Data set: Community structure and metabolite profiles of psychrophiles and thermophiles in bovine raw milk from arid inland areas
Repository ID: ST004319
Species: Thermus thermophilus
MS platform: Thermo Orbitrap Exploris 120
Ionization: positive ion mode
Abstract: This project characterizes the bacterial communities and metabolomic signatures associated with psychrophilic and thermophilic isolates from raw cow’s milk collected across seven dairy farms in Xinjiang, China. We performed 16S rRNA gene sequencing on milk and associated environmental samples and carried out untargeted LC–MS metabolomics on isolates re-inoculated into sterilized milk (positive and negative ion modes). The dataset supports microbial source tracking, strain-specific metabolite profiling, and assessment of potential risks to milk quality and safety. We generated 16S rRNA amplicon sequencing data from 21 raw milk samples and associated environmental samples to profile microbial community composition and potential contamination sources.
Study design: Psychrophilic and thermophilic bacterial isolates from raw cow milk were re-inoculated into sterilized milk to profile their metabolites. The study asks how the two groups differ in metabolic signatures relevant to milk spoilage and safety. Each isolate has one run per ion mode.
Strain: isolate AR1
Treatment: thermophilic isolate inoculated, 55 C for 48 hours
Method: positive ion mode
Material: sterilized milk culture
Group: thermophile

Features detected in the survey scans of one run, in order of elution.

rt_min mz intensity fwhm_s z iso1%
0.32 271.8734 4.3e4 25 - -
0.32 109.0224 1.1e5 4 - -
0.32 187.9603 1.8e5 30 - -
0.32 112.5200 1.2e5 5 - -
0.32 172.9969 8.9e4 18 - -
0.32 257.8999 6.9e4 20 2 35
0.32 232.9804 4.5e4 17 - -
0.32 368.8407 3.9e4 6 - -
0.33 201.9766 4.2e4 8 - -
0.33 242.8842 9.5e4 29 - -
0.33 175.9768 6.4e4 17 - -
0.33 178.9764 5.2e4 16 - -
0.33 187.9562 5.1e4 3 - -
0.34 217.4254 5.3e4 9 - -
0.34 259.8872 9.6e4 20 - -
0.34 210.9330 4.7e4 22 - -
0.34 426.7987 4.6e4 20 - -
0.34 208.9440 3.8e4 14 - -
0.34 247.9434 3.7e4 12 - -
0.35 146.9615 1.6e5 28 - -
0.35 321.8948 7.4e4 24 - -
0.35 131.9674 6.6e4 12 - -
0.36 494.8123 1.2e5 20 1 21
0.36 512.8228 8.6e4 16 1 44
0.36 140.9920 3.8e4 9 - -
0.36 184.9612 2.8e5 35 - -
0.36 118.5277 1.3e5 17 - -
0.36 371.8369 4.0e4 13 - -
0.37 286.8820 1.0e5 17 - -
0.37 117.9347 2.5e5 17 - -
0.37 158.9546 9.6e4 6 - -
0.37 124.9560 4.6e4 9 - -
0.37 251.9138 4.6e4 11 - -
0.38 174.9768 1.9e5 28 - -
0.38 149.9774 7.7e4 16 - -
0.38 158.9532 1.2e5 12 - -
0.39 153.9559 3.9e4 24 - -
0.39 163.9405 2.7e5 32 - -
0.39 112.9763 1.3e5 29 - -
0.39 145.9298 1.1e5 32 - -
0.39 203.9717 4.7e4 9 - -
0.39 177.9720 4.3e4 9 - -
0.40 135.9455 1.8e5 17 - -
0.40 181.9511 8.5e4 23 - -
0.40 293.8554 6.0e4 19 - -
0.40 157.9697 4.9e4 26 - -
0.41 263.8658 5.6e4 11 - -
0.41 115.9720 5.2e4 28 - -
0.41 112.5200 1.1e5 5 - -
0.42 159.9619 2.4e5 33 - -
0.42 471.7962 4.0e4 21 - -
0.42 159.9583 4.2e4 8 - -
0.44 238.9280 6.9e4 25 - -
0.46 140.9823 3.8e4 29 - -
0.46 112.5199 5.2e4 2 - -
0.47 138.9910 4.2e4 17 - -
0.48 202.9715 6.0e4 29 - -
0.48 158.9545 7.3e4 4 - -
0.49 142.9591 5.5e4 4 - -
0.50 114.9670 8.3e4 3 - -
0.50 101.0116 1.1e5 4 - -
0.51 112.5198 6.4e4 4 - -
0.54 101.0118 9.5e4 5 - -
0.55 142.9591 4.5e4 4 - -
0.55 271.2272 4.1e4 17 - -
0.55 138.9860 3.9e4 23 - -
0.56 158.9703 9.0e4 8 - -
0.56 112.5198 5.0e4 2 - -
0.59 178.1229 6.9e4 10 - -
0.60 112.5196 4.9e4 1 - -
0.60 102.0126 4.8e4 5 - -
0.61 117.9347 1.8e5 9 - -
0.61 158.9534 7.4e4 8 - -
0.61 125.9642 1.0e5 2 - -
0.61 112.5195 6.5e4 2 - -
0.61 142.9591 5.1e4 8 - -
0.61 108.9615 3.8e4 5 - -
0.62 235.9601 7.4e4 5 2 35
0.62 170.9882 4.4e4 3 - -
0.62 117.9596 3.0e5 3 - -
0.62 226.9547 8.4e4 5 - -
0.62 114.9652 7.8e4 12 - -
0.63 114.9672 7.6e4 8 - -
0.63 181.9962 7.3e4 3 - -
0.63 170.4882 1.5e5 4 - -
0.63 274.0926 4.4e4 18 - -
0.64 125.9644 1.0e5 2 - -
0.64 127.9723 5.9e4 5 - -
0.64 161.4829 4.3e4 5 - -
0.64 282.2219 3.7e4 8 - -
0.64 184.4856 1.1e5 5 - -
0.64 112.5198 9.8e4 2 - -
0.64 175.4803 8.5e4 4 - -
0.64 101.0105 7.9e4 5 - -
0.64 158.9546 7.3e4 4 - -
0.64 326.9376 4.2e4 4 - -
0.64 250.4577 3.9e4 3 - -
0.64 196.9937 3.8e4 9 - -
0.64 140.9757 3.7e4 4 - -
0.65 134.9727 2.2e5 3 - -
